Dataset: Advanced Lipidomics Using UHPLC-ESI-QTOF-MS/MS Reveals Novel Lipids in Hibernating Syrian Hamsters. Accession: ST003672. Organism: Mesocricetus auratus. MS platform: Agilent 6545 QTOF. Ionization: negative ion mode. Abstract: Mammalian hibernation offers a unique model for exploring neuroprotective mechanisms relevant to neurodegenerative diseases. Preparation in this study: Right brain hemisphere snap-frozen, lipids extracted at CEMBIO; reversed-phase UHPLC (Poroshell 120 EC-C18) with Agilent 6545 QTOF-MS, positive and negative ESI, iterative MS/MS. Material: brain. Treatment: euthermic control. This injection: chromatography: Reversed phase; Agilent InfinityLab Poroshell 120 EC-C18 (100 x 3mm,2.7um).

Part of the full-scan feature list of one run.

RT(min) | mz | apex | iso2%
11.70 | 824.661 | 2.6e4 | -
11.70 | 756.635 | 2.2e4 | 13
11.70 | 614.527 | 8.9e3 | 34
11.70 | 827.624 | 8.6e3 | 15
11.70 | 884.682 | 8.5e3 | -
11.71 | 638.572 | 1.3e5 | 8
11.71 | 819.635 | 4.7e4 | 16
11.71 | 641.547 | 1.9e4 | 10
11.71 | 410.279 | 1.1e4 | -
11.71 | 898.658 | 1.0e4 | 26
11.71 | 692.545 | 8.3e3 | -
11.72 | 842.671 | 4.6e4 | 13
11.72 | 845.650 | 1.6e4 | -
11.72 | 689.536 | 9.4e3 | 28
11.72 | 652.587 | 9.2e3 | -
11.72 | 782.650 | 9.0e3 | -
11.73 | 892.655 | 1.1e5 | 16
11.73 | 141.016 | 2.5e4 | -
11.73 | 683.525 | 5.0e4 | -
11.73 | 409.276 | 3.6e4 | -
11.73 | 804.591 | 3.3e4 | 13
11.73 | 836.658 | 9.8e3 | -
11.74 | 817.604 | 4.2e4 | -
11.74 | 818.617 | 2.0e4 | -
11.74 | 469.302 | 9.0e3 | -
11.75 | 820.581 | 1.3e4 | 20
11.76 | 752.560 | 2.0e4 | -
11.77 | 778.577 | 5.6e5 | 12
11.77 | 860.579 | 9.7e4 | 13
11.77 | 854.672 | 3.5e4 | 15
11.77 | 942.582 | 3.2e4 | 18
11.77 | 857.650 | 1.5e4 | -
11.77 | 830.627 | 1.5e4 | -
11.78 | 529.463 | 2.2e6 | 7
11.78 | 843.620 | 6.5e4 | 13
11.78 | 709.541 | 6.4e4 | 12
11.78 | 1024.584 | 1.2e4 | 18
11.78 | 118.923 | 1.1e4 | -
11.78 | 819.576 | 1.1e4 | -
11.78 | 802.575 | 1.0e4 | -
11.79 | 467.302 | 8.9e4 | -
11.79 | 100.933 | 2.7e4 | -
11.79 | 664.587 | 2.1e4 | 13
11.79 | 702.543 | 2.0e4 | -
11.79 | 868.687 | 1.4e4 | -
11.80 | 407.280 | 1.8e4 | -
11.81 | 892.566 | 2.7e4 | 14
11.81 | 786.645 | 2.4e4 | 13
11.81 | 703.550 | 2.1e4 | -
11.81 | 849.641 | 1.2e4 | 18
11.81 | 869.635 | 1.1e4 | -
11.81 | 974.568 | 9.6e3 | -
11.81 | 690.603 | 9.6e3 | -
11.81 | 848.637 | 8.9e3 | -
11.82 | 728.560 | 7.6e5 | 9
11.82 | 727.552 | 2.0e5 | -
11.82 | 810.563 | 9.1e4 | 11
11.82 | 812.661 | 2.2e4 | -
11.83 | 659.525 | 2.6e4 | -
11.84 | 798.648 | 7.2e5 | 13
11.84 | 1554.231 | 2.0e5 | 49
11.84 | 861.643 | 1.8e5 | 20
11.84 | 1580.246 | 1.8e5 | 49
11.84 | 858.668 | 1.7e5 | -
11.84 | 834.623 | 4.0e4 | 52
11.84 | 1528.213 | 3.8e4 | 48
11.84 | 627.519 | 2.8e4 | 10
11.84 | 956.613 | 1.8e4 | -
11.84 | 912.638 | 1.6e4 | -
11.85 | 824.664 | 2.7e6 | 13
11.85 | 884.684 | 5.8e5 | 16
11.85 | 754.577 | 5.1e5 | 10
11.85 | 887.659 | 3.2e5 | 14
11.85 | 860.640 | 1.5e5 | -
11.85 | 938.655 | 6.6e4 | -
11.85 | 1650.331 | 3.0e4 | 57
11.85 | 984.644 | 2.1e4 | 25
11.85 | 1624.315 | 2.0e4 | 54
11.86 | 966.686 | 6.9e4 | 15
11.86 | 906.664 | 2.7e4 | 28
11.86 | 880.649 | 8.3e3 | -
11.87 | 685.541 | 9.0e4 | 10
11.88 | 653.537 | 4.1e5 | -
11.88 | 822.601 | 1.4e4 | -
11.88 | 1048.688 | 1.0e4 | 21
11.88 | 836.579 | 4.9e4 | 17
11.88 | 527.482 | 3.6e4 | -
11.88 | 437.435 | 1.7e4 | -
11.88 | 832.642 | 1.6e4 | -
11.88 | 918.581 | 1.2e4 | 23
11.88 | 757.587 | 1.1e4 | -
11.89 | 479.322 | 1.6e5 | 11
11.89 | 579.393 | 7.0e4 | 19
11.89 | 521.367 | 2.0e4 | 17
11.89 | 507.353 | 1.4e4 | 18
11.89 | 856.687 | 8.3e3 | -
11.90 | 703.553 | 1.6e6 | 11
11.90 | 652.589 | 1.3e6 | 10
11.90 | 655.562 | 1.1e5 | 8
11.90 | 628.543 | 3.7e4 | 35
11.90 | 679.507 | 2.1e4 | -
11.90 | 876.838 | 8.6e3 | 20
11.91 | 780.591 | 4.9e4 | 14
11.91 | 592.566 | 4.0e4 | 8
11.91 | 681.573 | 1.4e4 | -
11.92 | 678.604 | 1.9e5 | -
11.92 | 679.551 | 9.0e4 | -
11.93 | 868.690 | 1.8e6 | 16
11.93 | 808.668 | 4.0e5 | 14
11.93 | 871.687 | 3.3e5 | -
11.93 | 844.645 | 1.4e5 | 43
11.93 | 950.691 | 1.1e5 | 15
11.93 | 842.672 | 8.0e4 | -
11.93 | 922.660 | 4.8e4 | 26
11.93 | 1032.693 | 1.8e4 | 22
11.93 | 782.651 | 1.7e4 | 16
11.93 | 1618.340 | 1.2e4 | 61
11.93 | 968.651 | 9.6e3 | 31
11.93 | 940.619 | 8.5e3 | 32
11.93 | 953.694 | 3.9e4 | -
11.93 | 1035.696 | 1.0e4 | -
11.94 | 527.446 | 4.2e4 | -
11.96 | 826.679 | 4.2e5 | 14
11.96 | 704.620 | 3.2e5 | 11
11.96 | 886.699 | 1.1e5 | 14
11.96 | 942.686 | 4.6e4 | 15
11.96 | 862.655 | 4.5e4 | -
11.96 | 772.585 | 2.9e4 | 13
11.96 | 968.701 | 2.6e4 | 20
11.96 | 940.670 | 1.4e4 | -
11.96 | 908.682 | 9.8e3 | -
11.96 | 644.598 | 9.7e3 | -
11.96 | 758.591 | 9.2e3 | -
11.97 | 800.663 | 7.2e5 | 13
11.97 | 860.684 | 2.1e5 | 18
11.97 | 863.658 | 1.2e5 | 16
11.97 | 836.638 | 6.9e4 | -
11.97 | 889.674 | 5.4e4 | 15
11.97 | 914.654 | 2.1e4 | 16
11.97 | 707.594 | 2.0e4 | 12
11.97 | 882.664 | 1.5e4 | -
11.97 | 1024.688 | 8.9e3 | -
11.98 | 838.676 | 1.1e5 | 12
11.98 | 874.658 | 7.4e4 | -
11.98 | 803.625 | 5.4e4 | 12
11.98 | 798.601 | 2.9e4 | -
11.98 | 898.698 | 2.0e4 | -
11.98 | 742.574 | 2.0e4 | 13
11.98 | 956.660 | 1.2e4 | 32
11.98 | 1026.752 | 1.1e4 | -
11.98 | 812.663 | 4.3e5 | 13
11.98 | 875.659 | 1.1e5 | 11
11.98 | 829.641 | 8.5e4 | 12
11.98 | 954.690 | 2.9e4 | -
11.98 | 901.673 | 2.3e4 | 14
11.98 | 900.672 | 1.7e4 | -
11.98 | 926.655 | 1.3e4 | 23
11.98 | 894.666 | 1.3e4 | 20
11.99 | 848.640 | 6.3e4 | 37
11.99 | 768.590 | 1.8e4 | 14
11.99 | 832.618 | 9.8e3 | 20
12.00 | 982.021 | 1.8e4 | -
12.00 | 729.567 | 1.1e4 | -
12.01 | 806.606 | 4.7e4 | 14
12.01 | 888.609 | 9.5e3 | 32
12.02 | 870.705 | 5.4e5 | 17
12.02 | 873.683 | 1.5e5 | -
12.02 | 810.683 | 1.2e5 | -
12.02 | 654.604 | 9.9e4 | 9
12.02 | 680.619 | 5.8e4 | 10
12.02 | 952.706 | 4.1e4 | -
12.02 | 924.675 | 3.2e4 | 34
12.02 | 1002.752 | 1.3e4 | -
12.02 | 1034.710 | 1.2e4 | -
12.02 | 970.665 | 9.8e3 | 33
12.02 | 657.578 | 9.5e3 | -
12.03 | 846.660 | 9.3e4 | 58
12.03 | 844.688 | 6.4e4 | -
12.03 | 784.666 | 1.3e4 | -
12.03 | 820.642 | 1.1e4 | 45
12.03 | 667.551 | 8.6e3 | -
12.03 | 980.017 | 5.7e5 | -
12.03 | 711.556 | 6.0e4 | -
12.04 | 882.703 | 4.4e4 | 15
12.04 | 724.645 | 2.6e4 | 12
12.04 | 845.633 | 1.7e4 | -
12.04 | 698.629 | 1.5e4 | 13
12.04 | 421.296 | 1.4e4 | -
12.04 | 822.681 | 1.2e4 | -
12.04 | 885.681 | 1.1e4 | -
12.04 | 858.660 | 1.1e4 | -
12.04 | 1010.757 | 9.8e3 | -
12.05 | 692.620 | 1.3e5 | 11
12.05 | 873.703 | 7.3e4 | -
12.05 | 666.603 | 5.4e4 | 14
12.05 | 473.399 | 5.2e4 | 6
12.05 | 856.687 | 2.7e4 | -
12.05 | 695.594 | 1.6e4 | 15
12.05 | 662.608 | 1.6e4 | 23
12.05 | 669.578 | 1.2e4 | 18
12.05 | 859.663 | 1.2e4 | -
12.05 | 668.575 | 8.5e3 | -
12.06 | 981.019 | 1.2e5 | -
12.06 | 955.709 | 1.8e4 | -
12.06 | 722.629 | 1.0e4 | -
12.06 | 844.606 | 8.4e3 | -
12.07 | 713.572 | 1.0e5 | 11
12.07 | 381.372 | 9.5e3 | -
12.08 | 706.635 | 3.1e4 | 13
12.08 | 651.604 | 1.7e4 | 13
12.08 | 367.357 | 1.4e4 | -
12.08 | 814.678 | 1.5e5 | 12
12.08 | 874.702 | 5.0e4 | 13
12.08 | 850.654 | 3.8e4 | -
12.08 | 877.673 | 2.9e4 | 16
12.08 | 956.707 | 1.4e4 | 23
12.09 | 852.692 | 4.7e4 | 13
12.09 | 731.582 | 4.0e4 | 11
12.09 | 986.758 | 3.4e4 | 20
12.09 | 451.451 | 2.8e4 | 5
12.09 | 705.567 | 2.0e4 | 12
12.09 | 718.634 | 1.1e4 | 15
12.10 | 756.592 | 3.5e5 | 11
12.10 | 838.594 | 6.6e4 | 12
12.10 | 1012.773 | 2.1e4 | 23
12.10 | 912.713 | 8.1e3 | 25
12.11 | 826.679 | 7.3e5 | 14
12.11 | 782.607 | 1.7e5 | 10
12.11 | 886.699 | 1.6e5 | 15
12.11 | 889.674 | 1.5e5 | 13
12.11 | 862.655 | 1.4e5 | 44
12.11 | 687.556 | 6.3e4 | -
12.11 | 968.701 | 4.5e4 | 18
12.11 | 940.670 | 2.8e4 | 17
12.11 | 920.596 | 2.1e4 | 17
12.11 | 908.680 | 1.9e4 | 20
12.11 | 1028.768 | 1.7e4 | -
12.11 | 1584.275 | 1.6e4 | 53
12.11 | 1050.704 | 1.0e4 | 23
12.11 | 986.660 | 9.8e3 | 27
12.12 | 864.611 | 3.0e4 | 16
12.12 | 637.540 | 2.0e4 | 10
12.12 | 1054.783 | 1.2e4 | 29
12.13 | 946.613 | 1.1e4 | 21
12.13 | 663.556 | 8.5e4 | 10
12.13 | 655.551 | 5.3e4 | -
12.13 | 808.620 | 1.3e4 | 14
12.14 | 281.248 | 1.6e4 | -
12.15 | 775.612 | 4.3e4 | 28
12.15 | 277.183 | 9.9e3 | -
12.15 | 858.702 | 9.1e3 | -
12.16 | 681.568 | 3.2e5 | -
12.16 | 657.523 | 1.7e4 | 44
12.16 | 896.718 | 9.3e3 | 19
12.16 | 1004.767 | 8.3e3 | -
12.17 | 846.659 | 2.4e4 | 45
12.17 | 873.681 | 2.0e4 | 15
12.17 | 708.587 | 1.7e4 | -
12.17 | 638.608 | 1.4e4 | 11
12.18 | 870.704 | 1.2e5 | 13
12.18 | 810.682 | 2.7e4 | 14
12.18 | 952.706 | 1.3e4 | 19
12.18 | 706.637 | 2.4e6 | 11
12.18 | 709.612 | 2.6e5 | 10
12.18 | 682.588 | 1.7e5 | 31
12.18 | 760.607 | 8.9e4 | 10
12.18 | 646.614 | 6.4e4 | 10
12.18 | 778.571 | 1.4e4 | -
12.18 | 806.596 | 1.2e4 | -
12.18 | 730.646 | 1.1e4 | -
12.18 | 930.885 | 8.4e3 | 27
12.19 | 680.620 | 1.3e5 | -
12.19 | 656.572 | 8.2e3 | 35
12.19 | 712.641 | 8.2e3 | -
12.20 | 689.571 | 1.2e4 | 18
12.22 | 828.694 | 2.4e5 | 12
12.22 | 864.669 | 5.6e4 | 41
12.22 | 888.714 | 5.4e4 | 16
12.22 | 891.689 | 3.8e4 | 15
12.22 | 970.717 | 2.0e4 | 20
12.22 | 942.684 | 8.8e3 | 16
12.23 | 831.656 | 2.9e4 | 15
12.23 | 857.672 | 2.4e4 | 16
12.23 | 555.513 | 1.2e4 | -
12.23 | 395.388 | 1.1e4 | -
12.23 | 840.693 | 2.0e4 | 17
12.23 | 834.632 | 8.6e3 | 22
12.24 | 770.606 | 1.3e4 | 16
12.24 | 796.622 | 1.0e4 | 15
12.25 | 988.772 | 1.2e4 | -
12.25 | 1028.768 | 1.0e4 | -
12.25 | 1014.788 | 9.6e3 | -
12.26 | 1054.784 | 8.9e3 | -
12.27 | 938.757 | 1.1e4 | 21
12.28 | 872.719 | 5.7e4 | 18
12.28 | 964.773 | 3.4e4 | 18
12.28 | 848.674 | 1.9e4 | 40
12.28 | 875.695 | 1.5e4 | -
12.28 | 812.697 | 1.2e4 | 18
12.28 | 465.466 | 2.0e4 | 6
12.28 | 990.788 | 1.3e4 | 21
12.29 | 708.651 | 1.8e5 | 10
12.29 | 711.625 | 2.2e4 | 11
12.29 | 684.606 | 1.2e4 | -
12.29 | 762.622 | 1.1e4 | 14
12.30 | 715.588 | 5.1e4 | 24
12.30 | 682.634 | 2.1e4 | -
12.30 | 685.609 | 8.4e3 | 22
12.33 | 720.651 | 3.9e4 | 14
12.33 | 694.635 | 4.5e4 | 17
12.33 | 726.660 | 1.6e4 | 15
12.33 | 697.610 | 1.0e4 | 18
12.36 | 784.622 | 3.6e4 | 12
12.37 | 810.637 | 1.7e4 | 16
12.37 | 866.624 | 8.9e3 | 16
12.38 | 423.419 | 8.7e3 | -
12.39 | 665.572 | 3.5e4 | 12
12.40 | 691.588 | 9.8e4 | 9
12.40 | 667.543 | 9.4e3 | 38
12.43 | 709.598 | 5.8e4 | 12
12.43 | 683.582 | 2.1e4 | -
12.43 | 735.613 | 1.2e4 | 16
12.44 | 1056.799 | 9.1e3 | 28
12.46 | 992.804 | 2.5e4 | 18
12.47 | 966.788 | 1.3e4 | 21
12.47 | 666.639 | 9.7e3 | 12
12.48 | 479.482 | 2.1e4 | 5
12.48 | 990.788 | 8.5e3 | -
12.48 | 708.651 | 6.0e4 | 17
12.48 | 711.624 | 1.3e4 | -
12.61 | 710.666 | 1.1e4 | 14
12.63 | 754.692 | 9.3e3 | 13
12.67 | 493.498 | 1.1e4 | 8
12.69 | 693.603 | 2.7e4 | 13
12.69 | 719.618 | 2.2e4 | 12
12.72 | 737.629 | 1.1e4 | 16
12.82 | 778.591 | 1.1e4 | -
12.88 | 507.513 | 8.6e3 | 8
12.95 | 782.723 | 8.2e3 | 15
14.17 | 255.232 | 1.4e5 | -
14.51 | 256.235 | 2.5e4 | -
14.95 | 311.167 | 1.7e4 | -
15.36 | 325.183 | 1.8e4 | -
15.76 | 141.016 | 7.9e4 | -
16.86 | 305.022 | 1.4e4 | -
16.88 | 339.199 | 1.4e4 | -
17.12 | 223.019 | 8.5e3 | -
17.95 | 100.933 | 6.9e4 | -
17.95 | 387.025 | 2.0e4 | -
17.95 | 799.012 | 1.1e4 | -
17.96 | 469.027 | 1.7e4 | -
17.96 | 593.019 | 1.7e4 | -
17.96 | 511.016 | 1.7e4 | -
17.96 | 675.022 | 1.0e4 | -
17.96 | 347.010 | 1.0e4 | -
18.00 | 118.924 | 1.0e5 | -
18.00 | 127.054 | 2.2e4 | -
18.01 | 119.924 | 1.1e4 | -
18.04 | 152.992 | 1.1e4 | -
18.06 | 102.976 | 2.0e4 | -
